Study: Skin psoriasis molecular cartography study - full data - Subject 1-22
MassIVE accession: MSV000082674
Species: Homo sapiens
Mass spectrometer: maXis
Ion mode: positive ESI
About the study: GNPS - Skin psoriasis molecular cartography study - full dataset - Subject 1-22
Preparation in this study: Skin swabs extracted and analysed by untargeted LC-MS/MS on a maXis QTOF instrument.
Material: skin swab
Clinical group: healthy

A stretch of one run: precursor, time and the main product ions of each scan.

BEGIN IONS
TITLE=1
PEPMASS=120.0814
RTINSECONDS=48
88.0279 20
115.0041 11
120.0822 100
END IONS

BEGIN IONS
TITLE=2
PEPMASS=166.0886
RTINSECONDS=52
84.9598 3
103.0549 2
107.0524 5
120.0806 63
121.0839 3
143.9927 5
148.0456 2
149.0586 4
162.0064 2
166.0856 100
END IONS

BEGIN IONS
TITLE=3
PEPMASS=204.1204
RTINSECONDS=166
116.0261 12
146.9939 34
158.1134 60
159.1001 31
159.1196 24
168.0766 27
186.1112 100
204.1206 19
END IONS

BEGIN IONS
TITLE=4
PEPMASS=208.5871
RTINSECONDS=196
143.9983 84
166.0637 85
166.0964 97
177.0560 100
191.0696 72
191.1517 81
198.0388 87
199.0582 55
END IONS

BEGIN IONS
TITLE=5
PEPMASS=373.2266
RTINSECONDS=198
135.1165 57
136.1273 28
137.0600 23
173.0706 20
175.1440 19
179.0645 15
211.1651 100
212.1738 21
219.1733 13
227.0600 12
END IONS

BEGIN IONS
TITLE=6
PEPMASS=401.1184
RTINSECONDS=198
169.0235 15
234.0980 15
269.0737 15
331.1241 16
349.2126 25
368.1465 14
399.1543 19
399.1904 14
399.2319 14
401.1194 100
END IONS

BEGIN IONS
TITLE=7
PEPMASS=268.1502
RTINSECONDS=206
249.1523 14
268.1529 100
END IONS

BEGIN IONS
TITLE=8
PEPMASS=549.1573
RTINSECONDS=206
135.0465 16
175.0729 10
245.9948 12
274.0802 19
377.2143 11
394.1896 11
395.0807 9
488.4788 17
526.9882 9
549.1492 100
END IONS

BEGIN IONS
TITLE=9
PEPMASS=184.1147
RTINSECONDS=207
95.0156 11
97.0438 11
137.0574 17
143.0878 27
156.1364 44
159.9691 13
161.0980 100
167.1064 14
179.1046 11
184.1131 65
END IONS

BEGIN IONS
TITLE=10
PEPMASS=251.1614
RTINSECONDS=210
95.0510 15
172.9910 10
175.0709 8
204.9447 5
208.0629 7
225.0627 7
234.0548 14
251.1630 100
END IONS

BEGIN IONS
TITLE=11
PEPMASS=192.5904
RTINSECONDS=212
113.1052 100
175.0592 14
END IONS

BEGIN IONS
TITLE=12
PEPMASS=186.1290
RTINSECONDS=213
84.9642 12
135.0856 14
145.1048 27
146.9570 9
163.1153 100
164.1207 18
177.0127 14
181.9582 6
182.1239 13
186.1298 74
END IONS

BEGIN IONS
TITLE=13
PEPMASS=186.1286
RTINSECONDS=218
75.0263 10
145.0701 12
162.9646 5
163.1140 92
164.1166 6
181.1247 31
182.1290 7
186.1303 100
END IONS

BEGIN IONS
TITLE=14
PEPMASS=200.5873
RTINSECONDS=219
113.1043 58
129.1025 48
170.0712 70
178.0706 63
183.1012 44
183.1510 100
198.0377 41
198.9774 48
END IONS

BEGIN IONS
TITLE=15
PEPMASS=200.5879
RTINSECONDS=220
89.0613 48
113.1124 50
136.0870 43
154.9833 37
177.0560 58
177.9626 55
178.0712 44
194.0833 44
196.0745 100
198.0390 60
END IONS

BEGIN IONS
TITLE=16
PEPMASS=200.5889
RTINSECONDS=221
107.0718 42
113.1088 67
123.0804 37
154.0634 42
167.0328 44
170.0750 58
175.1385 31
178.0665 100
196.0761 70
199.0485 39
END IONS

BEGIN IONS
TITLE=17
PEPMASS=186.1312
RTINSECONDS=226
119.9964 7
121.0721 6
145.1073 21
163.1154 100
164.1098 11
180.1044 6
181.0933 9
181.1252 29
186.1301 78
END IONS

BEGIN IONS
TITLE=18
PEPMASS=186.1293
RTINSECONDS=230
95.0108 12
109.0688 10
145.1020 12
153.0922 9
163.1144 100
164.1181 25
165.1222 6
181.1241 24
181.9521 7
186.1303 81
END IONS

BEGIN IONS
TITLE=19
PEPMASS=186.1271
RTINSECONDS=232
89.0399 8
115.0611 8
127.0936 20
162.0023 7
163.1150 100
164.1166 11
165.1074 6
177.0176 6
181.1256 38
186.1298 53
END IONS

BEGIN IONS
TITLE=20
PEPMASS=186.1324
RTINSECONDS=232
77.0068 9
79.0223 8
121.0691 4
125.0665 7
127.0929 7
128.0937 4
145.1011 20
163.1130 100
181.1257 35
END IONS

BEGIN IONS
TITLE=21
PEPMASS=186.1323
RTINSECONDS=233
79.0219 16
99.0619 19
145.1023 45
163.1171 100
164.1227 16
165.0269 6
165.1157 9
181.1210 22
182.1284 11
186.1309 61
END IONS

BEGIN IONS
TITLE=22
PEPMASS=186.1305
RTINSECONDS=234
87.0243 9
135.0865 8
145.1000 13
163.0714 9
163.1149 100
163.9350 12
164.1140 16
167.1129 8
181.1242 25
186.1311 78
END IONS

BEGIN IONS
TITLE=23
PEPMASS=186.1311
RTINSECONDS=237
121.0696 7
127.0942 5
142.1264 6
145.1050 4
146.1078 4
161.1016 5
163.1137 100
181.1259 17
181.9502 5
186.1309 75
END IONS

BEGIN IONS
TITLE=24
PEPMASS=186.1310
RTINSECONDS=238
85.0250 6
93.0339 7
127.0908 8
161.0930 6
163.1125 100
164.1186 24
181.0219 5
181.1224 40
182.1342 12
186.1309 98
END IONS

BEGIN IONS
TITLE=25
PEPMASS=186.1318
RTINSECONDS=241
121.0446 5
127.0931 8
135.0848 5
143.0920 5
145.1044 14
163.1131 66
164.1095 12
169.0898 5
181.1249 20
186.1300 100
END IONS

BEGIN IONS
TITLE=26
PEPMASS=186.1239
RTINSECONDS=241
121.0658 7
127.0916 7
128.0996 5
145.1056 5
161.0952 5
163.1142 100
164.1172 15
165.1133 5
181.1276 26
182.1256 7
END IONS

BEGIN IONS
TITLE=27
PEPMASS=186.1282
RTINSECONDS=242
103.0593 8
109.1006 5
127.0933 22
145.1024 17
146.1055 10
163.1160 100
164.1178 21
181.1254 60
186.1300 78
END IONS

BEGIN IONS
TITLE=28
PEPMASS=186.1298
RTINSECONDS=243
95.0150 4
123.1214 3
125.0512 4
127.0914 4
145.1044 24
162.9255 4
163.1131 62
164.1149 8
181.1256 23
186.1298 100
END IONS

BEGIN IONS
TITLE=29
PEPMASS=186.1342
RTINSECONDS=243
89.0447 8
93.0369 8
127.0910 8
138.9944 6
145.1055 21
146.1113 7
163.1142 100
164.0631 6
164.1156 21
181.1273 43
END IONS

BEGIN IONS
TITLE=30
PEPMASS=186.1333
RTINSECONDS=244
79.0213 14
107.0489 6
127.0931 24
143.0773 6
145.1037 7
147.0834 7
163.1157 100
164.1140 9
181.1230 48
186.1320 78
END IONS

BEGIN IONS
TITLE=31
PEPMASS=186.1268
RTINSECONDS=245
97.0476 3
115.0586 4
121.0650 5
127.0914 12
145.1022 5
163.1147 100
164.1171 19
181.1233 32
182.1368 5
186.1297 53
END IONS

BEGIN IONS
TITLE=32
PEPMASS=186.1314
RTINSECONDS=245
93.0376 5
107.0527 5
127.0914 7
145.1009 13
146.1018 7
163.1143 100
164.1179 10
181.1250 27
181.9489 6
186.1295 65
END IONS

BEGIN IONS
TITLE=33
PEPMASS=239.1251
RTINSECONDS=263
114.9824 56
157.9797 100
END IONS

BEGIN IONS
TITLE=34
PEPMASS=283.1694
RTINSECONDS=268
103.0749 9
107.0489 100
108.0525 14
175.1205 9
177.1266 9
189.1295 35
190.1361 8
223.1147 11
248.2467 8
283.1729 75
END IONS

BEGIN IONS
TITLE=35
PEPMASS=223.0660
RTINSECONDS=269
87.0436 39
120.9792 26
123.1178 31
182.0892 19
202.0459 12
207.0257 28
210.0068 30
223.0652 100
END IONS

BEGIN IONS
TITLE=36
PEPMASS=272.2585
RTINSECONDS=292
101.0723 13
114.1262 23
192.1068 14
209.0934 13
254.2005 12
254.2488 52
255.1414 10
255.2488 12
256.9646 5
272.2615 100
END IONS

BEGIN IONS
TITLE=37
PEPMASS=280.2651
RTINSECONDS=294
93.0540 16
97.0619 12
159.1208 12
218.0372 13
243.1240 15
260.2335 10
261.0423 10
262.2484 11
274.9145 12
280.2665 100
END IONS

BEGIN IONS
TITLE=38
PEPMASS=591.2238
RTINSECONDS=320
137.0618 26
161.0618 35
162.0236 22
189.0859 48
203.1145 48
205.0463 44
247.0623 100
265.0671 30
327.1592 67
591.2164 24
END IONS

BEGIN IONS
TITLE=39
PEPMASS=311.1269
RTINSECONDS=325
95.0519 13
142.9394 12
169.1146 13
237.1210 12
243.8792 5
275.1150 10
292.2028 7
293.2039 7
309.3001 5
311.1239 100
END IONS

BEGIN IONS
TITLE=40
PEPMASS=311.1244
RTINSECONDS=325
142.9417 100
143.0834 28
173.0933 34
195.1064 53
222.0233 46
223.1006 38
246.1997 41
292.1944 64
293.2072 30
309.2007 21
END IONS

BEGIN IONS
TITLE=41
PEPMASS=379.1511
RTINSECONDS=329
99.9888 6
169.1247 5
177.1633 4
247.1725 4
260.9659 4
265.1594 5
342.2255 4
343.2602 5
365.0080 5
379.1490 100
END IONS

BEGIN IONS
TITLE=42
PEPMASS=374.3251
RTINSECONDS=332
99.9921 4
119.0440 4
120.0976 9
237.1107 23
245.0637 4
255.2328 99
256.2371 48
284.0811 5
325.2100 5
374.3303 100
END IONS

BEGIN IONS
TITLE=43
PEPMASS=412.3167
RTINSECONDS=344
91.0573 13
143.1068 4
193.0805 6
203.1452 4
209.1433 5
255.1260 4
300.2032 7
320.2585 24
321.2557 6
412.3193 100
END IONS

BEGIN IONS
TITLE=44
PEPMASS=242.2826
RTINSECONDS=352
95.0852 5
119.0821 16
187.1338 18
242.2805 100
END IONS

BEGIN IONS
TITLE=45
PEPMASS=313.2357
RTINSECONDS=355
133.0620 13
149.0935 17
230.0903 11
270.0963 13
291.1808 9
296.3098 18
306.0218 14
313.2318 100
END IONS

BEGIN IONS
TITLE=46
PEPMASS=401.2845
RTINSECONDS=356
132.0535 8
134.0134 6
297.2959 17
356.2014 6
365.2409 6
367.3004 7
383.1800 6
399.1865 8
399.3546 11
401.2870 100
END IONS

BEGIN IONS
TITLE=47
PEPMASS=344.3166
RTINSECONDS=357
88.0737 10
163.0845 14
181.0818 4
212.9990 10
221.1562 10
241.9998 9
243.2096 13
283.2651 14
309.1966 9
344.3192 100
END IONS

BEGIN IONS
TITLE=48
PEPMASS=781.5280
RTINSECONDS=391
213.1505 4
222.1462 4
250.1872 6
476.2504 4
513.2219 4
544.9420 4
635.4427 4
735.4775 4
779.4422 8
781.5304 100
END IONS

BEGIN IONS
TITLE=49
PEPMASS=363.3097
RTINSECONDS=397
85.1024 21
89.0615 27
97.1023 22
133.0889 20
151.0980 14
177.1083 28
195.1250 59
213.2278 19
361.2584 14
363.3140 100
END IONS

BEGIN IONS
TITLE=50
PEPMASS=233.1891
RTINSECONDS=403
99.9659 17
174.0626 17
187.9992 20
195.0376 9
215.1363 18
217.1555 32
233.1890 100
END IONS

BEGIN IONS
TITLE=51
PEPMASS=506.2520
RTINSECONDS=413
105.0688 100
111.0421 9
119.0462 12
249.1105 21
250.1107 9
369.1789 16
383.1511 9
489.2281 52
490.2185 14
491.2391 7
END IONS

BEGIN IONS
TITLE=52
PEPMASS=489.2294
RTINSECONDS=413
85.0638 22
99.0396 24
105.0691 100
106.0736 24
119.0450 26
121.0667 18
135.1206 21
247.1012 19
249.1088 60
487.3284 35
END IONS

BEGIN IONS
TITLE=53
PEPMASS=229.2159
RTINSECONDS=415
85.0985 4
89.0599 15
97.0990 14
111.0775 12
137.0577 12
159.1352 14
164.1509 9
177.0264 7
177.1494 12
229.2185 100
END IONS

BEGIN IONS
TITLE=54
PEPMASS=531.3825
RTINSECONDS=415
183.1025 32
193.1301 45
249.1458 37
279.1610 42
285.1279 32
347.1665 37
369.2222 63
444.2647 41
472.2964 35
529.3459 100
END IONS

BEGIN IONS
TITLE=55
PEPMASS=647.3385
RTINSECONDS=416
94.0742 90
99.0504 64
191.1803 72
203.1081 63
215.0987 67
217.1090 62
243.1216 66
436.3320 72
527.4014 100
640.9939 59
END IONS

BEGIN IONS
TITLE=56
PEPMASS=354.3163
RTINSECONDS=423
95.0818 20
147.0821 15
168.0350 12
295.2817 12
313.2931 16
331.3051 100
332.3036 47
333.3025 15
349.3083 19
354.3176 67
END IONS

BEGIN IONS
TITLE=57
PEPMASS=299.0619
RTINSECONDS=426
155.0889 14
185.1141 12
205.0181 11
225.0487 10
241.7836 12
267.0005 18
275.2582 11
283.0317 39
285.0052 11
299.0605 100
END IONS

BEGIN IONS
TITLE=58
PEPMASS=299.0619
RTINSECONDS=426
223.0348 6
225.0430 7
241.1481 5
248.1915 6
256.2648 15
266.9920 10
267.0187 6
284.0286 18
285.0296 9
299.0603 100
END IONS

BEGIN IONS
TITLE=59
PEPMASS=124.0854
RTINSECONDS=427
116.9711 11
124.0872 100
END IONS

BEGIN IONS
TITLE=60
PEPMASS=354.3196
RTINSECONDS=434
99.0631 13
111.1143 10
117.0727 9
131.0879 10
193.0850 8
230.1382 11
313.2877 14
331.3038 100
332.3093 15
354.3194 51
END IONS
